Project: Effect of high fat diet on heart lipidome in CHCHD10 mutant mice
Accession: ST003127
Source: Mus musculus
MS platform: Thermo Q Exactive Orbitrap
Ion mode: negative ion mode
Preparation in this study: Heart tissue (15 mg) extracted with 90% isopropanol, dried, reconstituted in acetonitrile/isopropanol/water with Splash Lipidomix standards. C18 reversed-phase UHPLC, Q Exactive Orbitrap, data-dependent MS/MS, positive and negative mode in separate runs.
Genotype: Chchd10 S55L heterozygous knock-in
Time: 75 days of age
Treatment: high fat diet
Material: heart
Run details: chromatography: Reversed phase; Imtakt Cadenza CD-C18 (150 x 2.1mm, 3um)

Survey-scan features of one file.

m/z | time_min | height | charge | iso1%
736.5669 | 20.33 | 1.2e5 | 1 | 51
632.8864 | 20.33 | 1.2e5 | - | -
624.5325 | 20.33 | 6.0e4 | - | -
313.1650 | 20.33 | 5.2e4 | - | -
618.8872 | 20.33 | 5.1e4 | - | -
947.6047 | 20.33 | 4.9e4 | 1 | 58
700.5626 | 20.33 | 4.7e4 | - | -
678.9459 | 20.33 | 3.9e4 | - | -
808.5882 | 20.35 | 2.9e5 | 1 | 45
896.5796 | 20.35 | 7.3e4 | - | -
1550.1506 | 20.35 | 6.5e4 | - | -
826.6428 | 20.37 | 2.0e5 | 1 | 58
894.6631 | 20.37 | 1.4e5 | 1 | 53
1551.2330 | 20.37 | 1.2e5 | 1 | 114
842.6316 | 20.37 | 8.3e4 | - | -
955.5423 | 20.37 | 6.2e4 | - | -
1572.1347 | 20.37 | 5.8e4 | - | -
1574.1472 | 20.37 | 5.0e4 | - | -
1575.2266 | 20.37 | 5.0e4 | - | -
1570.1197 | 20.37 | 4.3e4 | - | -
654.5501 | 20.37 | 4.3e4 | - | -
1582.1569 | 20.39 | 2.8e5 | 1 | 88
938.5518 | 20.39 | 2.1e5 | 1 | 48
872.6419 | 20.39 | 2.1e5 | 1 | 55
1577.2384 | 20.39 | 1.3e5 | 1 | 96
783.6384 | 20.39 | 1.2e5 | 1 | 41
1567.1882 | 20.39 | 9.5e4 | - | -
886.5483 | 20.39 | 8.8e4 | - | -
766.5751 | 20.39 | 8.6e4 | 1 | 66
965.5116 | 20.39 | 8.0e4 | 1 | 73
965.6615 | 20.39 | 7.1e4 | 1 | 54
930.5266 | 20.39 | 6.5e4 | - | -
989.5092 | 20.39 | 5.2e4 | 1 | 76
926.5080 | 20.39 | 5.2e4 | 1 | 63
960.6701 | 20.39 | 5.2e4 | - | -
976.5239 | 20.39 | 4.9e4 | 1 | 84
900.5529 | 20.39 | 4.9e4 | - | -
1547.1226 | 20.39 | 4.7e4 | 1 | 88
1000.5286 | 20.39 | 4.4e4 | - | -
570.9029 | 20.39 | 4.3e4 | - | -
848.6608 | 20.39 | 4.1e4 | - | -
887.5549 | 20.41 | 3.7e5 | 1 | 48
1558.1588 | 20.41 | 3.1e5 | 1 | 83
836.5376 | 20.41 | 2.6e5 | 1 | 55
862.5368 | 20.41 | 2.0e5 | - | -
740.5619 | 20.41 | 1.6e5 | 1 | 51
982.5396 | 20.41 | 1.4e5 | 1 | 58
1580.1403 | 20.41 | 1.1e5 | 1 | 96
1006.5391 | 20.41 | 6.6e4 | 1 | 49
1277.8491 | 20.41 | 5.0e4 | 1 | 75
1037.4927 | 20.41 | 4.3e4 | - | -
1050.5268 | 20.41 | 4.0e4 | - | -
911.6514 | 20.43 | 5.2e5 | 1 | 45
914.5520 | 20.43 | 4.0e5 | 1 | 62
841.5728 | 20.43 | 3.2e5 | 1 | 51
908.5326 | 20.43 | 1.3e5 | 1 | 49
876.5496 | 20.43 | 1.1e5 | - | -
979.6368 | 20.43 | 1.1e5 | 1 | 58
998.5147 | 20.43 | 5.1e4 | - | -
341.0043 | 20.43 | 4.1e4 | - | -
931.5427 | 20.45 | 1.7e5 | 1 | 58
1566.1838 | 20.45 | 7.4e4 | - | -
860.6005 | 20.45 | 7.3e4 | 1 | 66
1368.1185 | 20.45 | 4.7e4 | 1 | 68
868.6456 | 20.46 | 2.4e5 | - | -
879.5295 | 20.46 | 6.3e4 | - | -
870.6544 | 20.46 | 5.8e4 | - | -
892.5617 | 20.46 | 4.9e4 | - | -
921.5124 | 20.46 | 4.6e4 | - | -
888.6806 | 20.46 | 4.1e4 | - | -
1344.1197 | 20.48 | 1.2e5 | 1 | 102
904.5233 | 20.48 | 8.0e4 | 1 | 54
934.6560 | 20.48 | 7.6e4 | 1 | 55
1239.7804 | 20.48 | 5.3e4 | 1 | 76
762.5094 | 20.48 | 3.9e4 | - | -
564.5355 | 20.50 | 4.0e5 | 1 | 43
724.5203 | 20.50 | 2.4e5 | 1 | 56
689.4021 | 20.50 | 1.1e5 | 1 | 44
709.4596 | 20.50 | 1.0e5 | 1 | 37
1235.7478 | 20.50 | 7.9e4 | 1 | 92
774.5826 | 20.50 | 7.6e4 | 1 | 50
699.4309 | 20.50 | 6.5e4 | - | -
999.5302 | 20.50 | 6.2e4 | - | -
876.7187 | 20.50 | 5.2e4 | 1 | 60
890.7285 | 20.50 | 5.1e4 | 1 | 55
858.7204 | 20.50 | 4.8e4 | - | -
904.7453 | 20.50 | 4.7e4 | - | -
820.6240 | 20.50 | 4.3e4 | - | -
787.6108 | 20.50 | 4.2e4 | - | -
751.6217 | 20.52 | 9.3e4 | 1 | 73
820.5873 | 20.54 | 4.1e5 | 1 | 62
595.5434 | 20.54 | 1.5e5 | 1 | 45
940.5636 | 20.54 | 5.3e4 | - | -
1016.7276 | 20.56 | 1.7e5 | 1 | 55
712.5667 | 20.56 | 1.7e5 | 1 | 44
933.5578 | 20.56 | 9.6e4 | 1 | 57
652.5468 | 20.56 | 6.8e4 | - | -
842.5914 | 20.56 | 5.7e4 | - | -
950.5498 | 20.56 | 4.9e4 | - | -
894.6232 | 20.56 | 4.8e4 | 1 | 72
396.1465 | 20.56 | 4.1e4 | - | -
906.5398 | 20.56 | 4.0e4 | - | -
642.5685 | 20.56 | 4.0e4 | - | -
1347.1374 | 20.56 | 3.9e4 | - | -
865.5712 | 20.58 | 4.0e5 | 1 | 40
916.5681 | 20.58 | 2.3e5 | 1 | 62
872.5774 | 20.58 | 2.2e5 | 1 | 54
762.6042 | 20.58 | 2.2e5 | 1 | 45
843.5915 | 20.58 | 1.4e5 | 1 | 46
984.5557 | 20.58 | 8.1e4 | 1 | 63
790.5767 | 20.58 | 5.9e4 | - | -
379.1564 | 20.58 | 4.9e4 | - | -
1001.5434 | 20.58 | 4.5e4 | - | -
393.1722 | 20.58 | 4.3e4 | - | -
1372.1472 | 20.58 | 4.0e4 | 1 | 88
679.5643 | 20.60 | 2.4e5 | 1 | 29
889.5720 | 20.60 | 1.2e5 | 1 | 46
732.5548 | 20.60 | 6.4e4 | 1 | 56
788.6181 | 20.60 | 6.3e4 | 1 | 66
715.4179 | 20.60 | 6.0e4 | 1 | 55
725.4470 | 20.60 | 4.4e4 | - | -
659.5584 | 20.60 | 4.2e4 | - | -
590.5505 | 20.62 | 2.2e5 | 1 | 46
662.5740 | 20.62 | 1.9e5 | 1 | 45
826.5617 | 20.62 | 7.8e4 | - | -
735.4752 | 20.62 | 6.4e4 | 1 | 53
758.5717 | 20.64 | 5.0e5 | 1 | 46
822.6050 | 20.64 | 3.6e5 | 1 | 54
777.6381 | 20.64 | 8.7e4 | 1 | 64
996.6173 | 20.64 | 7.1e4 | 1 | 61
814.5437 | 20.64 | 6.2e4 | - | -
1078.6265 | 20.64 | 5.3e4 | - | -
1007.7010 | 20.64 | 4.9e4 | - | -
1013.6036 | 20.64 | 4.4e4 | - | -
809.5908 | 20.64 | 4.1e4 | - | -
990.7114 | 20.66 | 3.6e5 | 1 | 57
877.6298 | 20.66 | 2.7e5 | 1 | 60
936.6691 | 20.66 | 1.1e5 | 1 | 67
678.5616 | 20.66 | 6.8e4 | - | -
1383.8738 | 20.68 | 4.4e5 | 1 | 80
928.6276 | 20.68 | 3.9e5 | 1 | 56
770.5330 | 20.68 | 1.3e5 | 1 | 38
695.5478 | 20.68 | 1.2e5 | 1 | 47
774.5824 | 20.68 | 1.2e5 | 1 | 54
692.3415 | 20.68 | 1.2e5 | 1 | 34
1061.6412 | 20.68 | 9.8e4 | 1 | 53
1002.5996 | 20.68 | 9.7e4 | 1 | 77
959.6430 | 20.68 | 7.9e4 | 1 | 48
787.5234 | 20.68 | 7.5e4 | - | -
1009.6245 | 20.68 | 6.6e4 | - | -
1055.6244 | 20.68 | 6.4e4 | - | -
1451.8608 | 20.68 | 5.8e4 | 1 | 32
757.5797 | 20.68 | 4.8e4 | - | -
1400.8653 | 20.68 | 4.1e4 | - | -
649.5143 | 20.68 | 4.0e4 | - | -
1070.5894 | 20.68 | 3.9e4 | - | -
942.6526 | 20.70 | 4.8e5 | 1 | 46
993.6511 | 20.70 | 4.5e5 | 1 | 57
688.5893 | 20.70 | 4.5e5 | 1 | 56
847.5681 | 20.70 | 3.8e5 | - | -
872.6842 | 20.70 | 3.1e5 | 1 | 45
902.6105 | 20.70 | 2.9e5 | 1 | 56
705.5798 | 20.70 | 2.7e5 | 1 | 51
1010.6423 | 20.70 | 1.5e5 | 1 | 50
889.6717 | 20.70 | 7.6e4 | - | -
945.6176 | 20.70 | 6.6e4 | 1 | 49
971.6542 | 20.70 | 6.5e4 | 1 | 97
862.5420 | 20.70 | 5.6e4 | - | -
649.9541 | 20.70 | 5.6e4 | - | -
864.6537 | 20.70 | 5.5e4 | - | -
1166.7812 | 20.70 | 4.8e4 | - | -
858.5214 | 20.70 | 4.4e4 | - | -
1370.1337 | 20.70 | 4.3e4 | 1 | 94
1508.1425 | 20.70 | 4.2e4 | 1 | 117
796.5484 | 20.72 | 5.2e5 | 1 | 42
1591.2535 | 20.72 | 2.9e5 | 1 | 99
1541.2379 | 20.72 | 2.3e5 | 1 | 84
851.6145 | 20.72 | 2.3e5 | 1 | 61
941.6362 | 20.72 | 2.1e5 | - | -
987.6354 | 20.72 | 1.6e5 | 1 | 61
909.6449 | 20.72 | 1.2e5 | - | -
824.5967 | 20.72 | 1.2e5 | 1 | 44
214.4217 | 20.72 | 1.2e5 | - | -
998.7542 | 20.72 | 1.1e5 | 1 | 65
784.5883 | 20.72 | 6.5e4 | - | -
932.6210 | 20.72 | 6.5e4 | - | -
1006.6075 | 20.72 | 6.0e4 | - | -
214.6725 | 20.72 | 5.0e4 | - | -
819.6611 | 20.74 | 9.1e4 | 1 | 51
790.5969 | 20.74 | 8.6e4 | 1 | 33
970.5974 | 20.74 | 6.5e4 | - | -
842.5745 | 20.74 | 6.2e4 | - | -
919.6007 | 20.74 | 5.9e4 | - | -
910.6552 | 20.76 | 1.9e5 | - | -
870.6226 | 20.76 | 1.9e5 | 1 | 65
750.5817 | 20.76 | 1.2e5 | 1 | 55
632.9398 | 20.76 | 5.5e4 | - | -
1005.6095 | 20.76 | 5.2e4 | - | -
857.0143 | 20.76 | 4.6e4 | - | -
437.0232 | 20.76 | 3.8e4 | - | -
863.6906 | 20.78 | 1.8e5 | 1 | 70
846.6681 | 20.80 | 4.7e5 | - | -
814.6418 | 20.80 | 2.3e5 | 1 | 51
1565.2358 | 20.80 | 1.9e5 | 1 | 85
1515.2219 | 20.80 | 1.3e5 | 1 | 87
481.3326 | 20.80 | 5.4e4 | - | -
915.6275 | 20.82 | 3.1e5 | - | -
883.6299 | 20.82 | 2.1e5 | 1 | 61
883.6921 | 20.82 | 1.3e5 | 1 | 54
973.7416 | 20.82 | 1.1e5 | - | -
831.0247 | 20.82 | 7.0e4 | 1 | 71
832.2779 | 20.82 | 6.3e4 | 2 | 103
1044.7069 | 20.82 | 4.2e4 | - | -
704.5625 | 20.84 | 2.8e5 | 1 | 27
207.9179 | 20.84 | 1.5e5 | - | -
983.6112 | 20.84 | 1.0e5 | - | -
894.6219 | 20.84 | 8.9e4 | 1 | 82
208.1686 | 20.84 | 7.2e4 | - | -
979.5921 | 20.84 | 7.0e4 | 1 | 79
709.5633 | 20.84 | 5.4e4 | - | -
723.5793 | 20.84 | 5.2e4 | - | -
1051.5978 | 20.84 | 5.2e4 | - | -
676.5577 | 20.84 | 4.9e4 | - | -
1040.7281 | 20.84 | 4.8e4 | - | -
1097.8303 | 20.84 | 4.6e4 | 1 | 75
961.6191 | 20.85 | 2.3e5 | 1 | 49
912.6715 | 20.85 | 1.7e5 | - | -
976.5862 | 20.85 | 1.5e5 | 1 | 63
1029.6050 | 20.85 | 8.7e4 | 1 | 48
1164.7563 | 20.85 | 8.4e4 | - | -
1018.5954 | 20.85 | 8.3e4 | 1 | 66
945.6434 | 20.85 | 7.3e4 | 1 | 81
990.6345 | 20.85 | 4.7e4 | - | -
706.9404 | 20.85 | 4.6e4 | - | -
1111.8474 | 20.85 | 3.9e4 | - | -
889.6192 | 20.87 | 2.9e5 | 1 | 50
972.7410 | 20.87 | 1.6e5 | - | -
1567.2491 | 20.87 | 1.3e5 | 1 | 83
840.6568 | 20.87 | 8.4e4 | 1 | 53
858.6141 | 20.87 | 7.3e4 | - | -
807.6119 | 20.89 | 3.4e5 | 1 | 28
1215.7840 | 20.89 | 2.4e5 | 1 | 63
870.6675 | 20.89 | 1.1e5 | 1 | 66
798.5618 | 20.89 | 9.2e4 | 1 | 58
816.5912 | 20.89 | 5.7e4 | - | -
776.6199 | 20.89 | 5.3e4 | - | -
951.6174 | 20.89 | 4.3e4 | - | -
789.5490 | 20.89 | 4.2e4 | - | -
782.5999 | 20.91 | 3.2e5 | - | -
984.6261 | 20.91 | 2.2e5 | 1 | 53
933.6303 | 20.91 | 1.5e5 | 1 | 54
1035.6242 | 20.91 | 1.4e5 | 1 | 63
1163.7516 | 20.91 | 1.1e5 | - | -
957.6064 | 20.91 | 9.7e4 | 1 | 55
849.5889 | 20.91 | 8.7e4 | - | -
1025.5963 | 20.91 | 4.0e4 | - | -
1000.6056 | 20.91 | 4.0e4 | - | -
886.6554 | 20.93 | 4.4e5 | 1 | 67
612.5583 | 20.93 | 3.7e5 | 1 | 36
822.5662 | 20.93 | 2.3e5 | 1 | 46
906.6107 | 20.93 | 1.0e5 | 1 | 49
792.5935 | 20.93 | 1.0e5 | 1 | 58
954.6447 | 20.93 | 5.7e4 | 1 | 53
974.5962 | 20.93 | 5.3e4 | - | -
1001.6133 | 20.93 | 4.8e4 | - | -
843.5913 | 20.93 | 4.5e4 | - | -
817.5750 | 20.93 | 4.4e4 | - | -
680.5459 | 20.93 | 4.3e4 | - | -
629.5489 | 20.95 | 3.0e5 | 1 | 44
839.5576 | 20.95 | 1.1e5 | - | -
1052.6146 | 20.95 | 8.7e4 | 1 | 52
890.5506 | 20.95 | 6.2e4 | - | -
1061.6403 | 20.95 | 6.1e4 | 1 | 63
1103.6111 | 20.95 | 4.2e4 | - | -
1211.7501 | 20.97 | 1.0e5 | 1 | 80
1011.6447 | 20.97 | 4.8e4 | - | -
844.6520 | 20.99 | 2.6e5 | 1 | 41
959.6468 | 20.99 | 5.7e4 | 1 | 58
769.6247 | 21.01 | 1.6e5 | 1 | 52
1464.9656 | 21.01 | 1.2e5 | - | -
900.5991 | 21.01 | 6.5e4 | - | -
1078.6278 | 21.01 | 4.3e4 | - | -
614.5294 | 21.05 | 4.1e5 | 1 | 45
798.6038 | 21.05 | 3.4e5 | 1 | 51
848.6187 | 21.05 | 1.3e5 | - | -
692.5456 | 21.05 | 1.3e5 | 1 | 42
872.5807 | 21.05 | 1.2e5 | 1 | 47
866.5911 | 21.05 | 6.6e4 | 1 | 75
835.5836 | 21.05 | 6.2e4 | 1 | 56
889.5709 | 21.05 | 5.7e4 | - | -
708.6166 | 21.05 | 5.5e4 | 1 | 50
1031.7338 | 21.05 | 5.0e4 | - | -
725.6066 | 21.05 | 4.9e4 | - | -
830.5439 | 21.05 | 4.9e4 | - | -
694.5828 | 21.05 | 4.5e4 | - | -
840.5763 | 21.07 | 3.2e5 | 1 | 61
673.5747 | 21.07 | 2.9e5 | 1 | 36
857.5668 | 21.07 | 2.0e5 | 1 | 43
737.5957 | 21.07 | 1.5e5 | 1 | 44
726.5824 | 21.07 | 1.3e5 | - | -
1463.9614 | 21.07 | 1.2e5 | - | -
676.5898 | 21.07 | 1.1e5 | 1 | 53
908.5641 | 21.07 | 9.1e4 | 1 | 63
824.5794 | 21.07 | 7.4e4 | 1 | 57
578.5509 | 21.07 | 4.5e4 | - | -
656.5850 | 21.09 | 3.3e5 | 1 | 44
763.6109 | 21.09 | 2.0e5 | 1 | 47
831.5522 | 21.09 | 1.6e5 | 1 | 45
882.5465 | 21.09 | 8.9e4 | 1 | 54
907.6955 | 21.09 | 8.3e4 | 1 | 69
646.5559 | 21.09 | 8.3e4 | 1 | 57
809.5689 | 21.09 | 7.0e4 | 1 | 45
899.5371 | 21.09 | 5.6e4 | - | -
804.5300 | 21.09 | 4.5e4 | - | -
950.5370 | 21.09 | 4.2e4 | - | -
814.5597 | 21.11 | 2.8e5 | 1 | 50
743.6082 | 21.11 | 1.2e5 | 1 | 49
563.5514 | 21.11 | 1.0e5 | 1 | 40
750.6365 | 21.11 | 7.9e4 | 1 | 46
1004.7274 | 21.11 | 7.8e4 | 1 | 75
925.5538 | 21.11 | 4.2e4 | - | -
724.5751 | 21.11 | 4.0e4 | - | -
822.6035 | 21.13 | 3.7e5 | 1 | 48
928.6825 | 21.13 | 9.9e4 | 1 | 35
709.5535 | 21.13 | 5.9e4 | - | -
889.7449 | 21.13 | 5.7e4 | 1 | 74
890.5923 | 21.13 | 5.0e4 | - | -
741.5585 | 21.13 | 4.5e4 | - | -
896.6779 | 21.13 | 4.4e4 | - | -
1032.7377 | 21.13 | 4.0e4 | - | -
723.5366 | 21.15 | 4.9e5 | 1 | 52
640.5451 | 21.15 | 2.8e5 | - | -
653.5846 | 21.15 | 1.5e5 | 1 | 32
944.6668 | 21.15 | 5.2e4 | - | -
875.7278 | 21.15 | 5.0e4 | 1 | 71
996.6694 | 21.15 | 4.0e4 | - | -
871.6632 | 21.17 | 2.5e5 | 1 | 52
1180.7954 | 21.17 | 1.3e5 | 1 | 65
922.6608 | 21.17 | 1.0e5 | 1 | 59
865.5706 | 21.17 | 9.6e4 | - | -
792.5935 | 21.17 | 6.8e4 | - | -
742.5771 | 21.19 | 8.6e4 | 1 | 45
718.5631 | 21.19 | 7.0e4 | 1 | 59
939.6828 | 21.19 | 6.3e4 | 1 | 48
871.6948 | 21.21 | 3.5e5 | 1 | 58
824.6161 | 21.21 | 8.3e4 | 1 | 55
918.6552 | 21.21 | 5.7e4 | - | -
630.5526 | 21.21 | 5.4e4 | - | -
877.7054 | 21.23 | 4.2e5 | 1 | 51
901.6640 | 21.23 | 1.8e5 | 1 | 58
789.6267 | 21.23 | 1.4e5 | 1 | 55
693.5800 | 21.23 | 9.9e4 | - | -
851.6684 | 21.23 | 9.5e4 | - | -
945.6934 | 21.23 | 6.6e4 | 1 | 47
969.6506 | 21.23 | 5.3e4 | - | -
823.6480 | 21.23 | 4.3e4 | - | -
894.6971 | 21.23 | 4.0e4 | - | -
896.6450 | 21.25 | 3.3e5 | 1 | 80
856.6253 | 21.25 | 9.8e4 | 1 | 56
727.5854 | 21.25 | 7.5e4 | - | -
964.6357 | 21.25 | 6.0e4 | 1 | 67
782.6532 | 21.25 | 5.9e4 | 1 | 69
886.6171 | 21.25 | 4.1e4 | - | -
1032.6207 | 21.27 | 4.7e4 | 1 | 70
930.6548 | 21.29 | 4.1e5 | 1 | 54
947.6458 | 21.29 | 1.4e5 | 1 | 46
971.6236 | 21.29 | 8.0e4 | 1 | 62
1066.6290 | 21.29 | 7.5e4 | 1 | 67
986.7565 | 21.29 | 7.0e4 | 1 | 65
981.6530 | 21.31 | 4.2e5 | 1 | 58
785.6499 | 21.31 | 2.6e5 | 1 | 47
998.6425 | 21.31 | 1.9e5 | 1 | 49
920.6271 | 21.31 | 9.3e4 | 1 | 65
975.6367 | 21.31 | 7.9e4 | 1 | 50
997.6279 | 21.31 | 7.6e4 | - | -
988.6128 | 21.31 | 5.2e4 | 1 | 49
1043.6248 | 21.31 | 4.8e4 | 1 | 55
1039.6120 | 21.31 | 4.1e4 | - | -
903.6365 | 21.33 | 2.1e5 | 1 | 50
1049.6409 | 21.33 | 1.3e5 | 1 | 59
632.8874 | 21.33 | 1.3e5 | - | -
929.6384 | 21.33 | 1.1e5 | - | -
783.6122 | 21.33 | 1.0e5 | 1 | 33
717.6015 | 21.33 | 1.0e5 | 1 | 40
875.6856 | 21.33 | 6.7e4 | - | -
1055.7359 | 21.33 | 6.4e4 | 1 | 61
1015.6315 | 21.33 | 6.0e4 | - | -
570.9025 | 21.33 | 5.2e4 | 1 | 48
700.6116 | 21.33 | 4.9e4 | 1 | 59
1117.6301 | 21.33 | 4.6e4 | 1 | 67
922.6989 | 21.33 | 4.1e4 | 1 | 70
794.6103 | 21.33 | 3.9e4 | - | -
211.4220 | 21.33 | 3.9e4 | - | -
602.8927 | 21.35 | 1.4e5 | 1 | 45
769.3539 | 21.35 | 1.4e5 | - | -
891.5883 | 21.35 | 7.6e4 | 1 | 57
1165.7686 | 21.35 | 7.3e4 | 1 | 71
627.5332 | 21.35 | 7.2e4 | - | -
601.8968 | 21.35 | 7.0e4 | - | -
679.5096 | 21.35 | 6.5e4 | - | -
